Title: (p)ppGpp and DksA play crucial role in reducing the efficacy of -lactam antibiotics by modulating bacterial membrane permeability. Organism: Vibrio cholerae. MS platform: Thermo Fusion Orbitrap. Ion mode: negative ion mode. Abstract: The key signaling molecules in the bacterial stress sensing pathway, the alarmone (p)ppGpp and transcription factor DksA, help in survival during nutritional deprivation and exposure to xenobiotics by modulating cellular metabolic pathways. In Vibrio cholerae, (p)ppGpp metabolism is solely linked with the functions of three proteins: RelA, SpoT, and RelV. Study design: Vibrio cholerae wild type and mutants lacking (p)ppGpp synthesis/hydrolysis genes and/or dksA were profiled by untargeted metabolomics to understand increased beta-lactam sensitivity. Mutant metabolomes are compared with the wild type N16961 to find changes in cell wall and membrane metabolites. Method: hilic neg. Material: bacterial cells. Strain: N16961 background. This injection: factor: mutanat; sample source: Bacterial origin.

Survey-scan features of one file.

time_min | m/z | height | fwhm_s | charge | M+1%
9.37 | 352.9971 | 4.4e3 | 66 | - | -
9.40 | 98.9667 | 4.9e4 | 28 | - | -
9.40 | 254.8848 | 3.0e4 | 427 | - | -
9.40 | 436.8625 | 6.8e3 | 163 | - | -
9.40 | 590.8018 | 5.3e3 | 72 | - | -
9.40 | 173.0818 | 5.2e3 | 44 | - | -
9.40 | 500.9775 | 4.4e3 | 21 | - | -
9.43 | 89.0242 | 5.0e4 | 11 | - | -
9.43 | 412.8829 | 5.9e3 | 285 | - | -
9.43 | 592.7982 | 5.7e3 | 37 | - | -
9.43 | 87.0198 | 4.8e3 | 99 | - | -
9.43 | 654.7805 | 4.7e3 | 58 | - | -
9.43 | 221.0668 | 4.7e3 | 81 | - | -
9.46 | 85.0293 | 5.5e3 | 181 | - | -
9.46 | 120.0565 | 5.1e3 | 7 | - | -
9.46 | 376.8231 | 4.7e3 | 21 | - | -
9.46 | 444.9411 | 4.5e3 | 19 | - | -
9.46 | 107.0249 | 4.5e3 | 16 | - | -
9.49 | 294.9605 | 1.9e4 | 681 | - | -
9.49 | 572.8347 | 5.8e3 | 145 | - | -
9.49 | 298.9318 | 5.0e3 | 57 | - | -
9.52 | 256.8820 | 1.2e4 | 299 | - | -
9.52 | 139.0512 | 5.3e3 | 62 | - | -
9.55 | 89.0242 | 4.7e4 | 7 | - | -
9.55 | 269.2488 | 6.7e3 | 115 | - | -
9.55 | 526.7688 | 5.2e3 | 28 | - | -
9.58 | 220.8873 | 6.8e3 | 168 | - | -
9.58 | 339.2002 | 6.4e3 | 218 | - | -
9.58 | 428.8490 | 5.2e3 | 207 | - | -
9.61 | 257.2399 | 4.4e3 | 42 | - | -
9.64 | 434.8647 | 1.8e4 | 113 | - | -
9.64 | 388.8384 | 4.9e3 | 62 | - | -
9.64 | 256.9393 | 4.6e3 | 34 | - | -
9.64 | 394.8524 | 4.4e3 | 85 | - | -
9.67 | 278.9293 | 4.2e4 | 421 | - | -
9.67 | 242.9855 | 7.1e3 | 188 | - | -
9.67 | 225.1861 | 5.1e3 | 108 | - | -
9.67 | 494.8863 | 4.9e3 | 73 | - | -
9.67 | 270.2158 | 4.9e3 | 58 | - | -
9.69 | 294.8773 | 9.5e3 | 138 | - | -
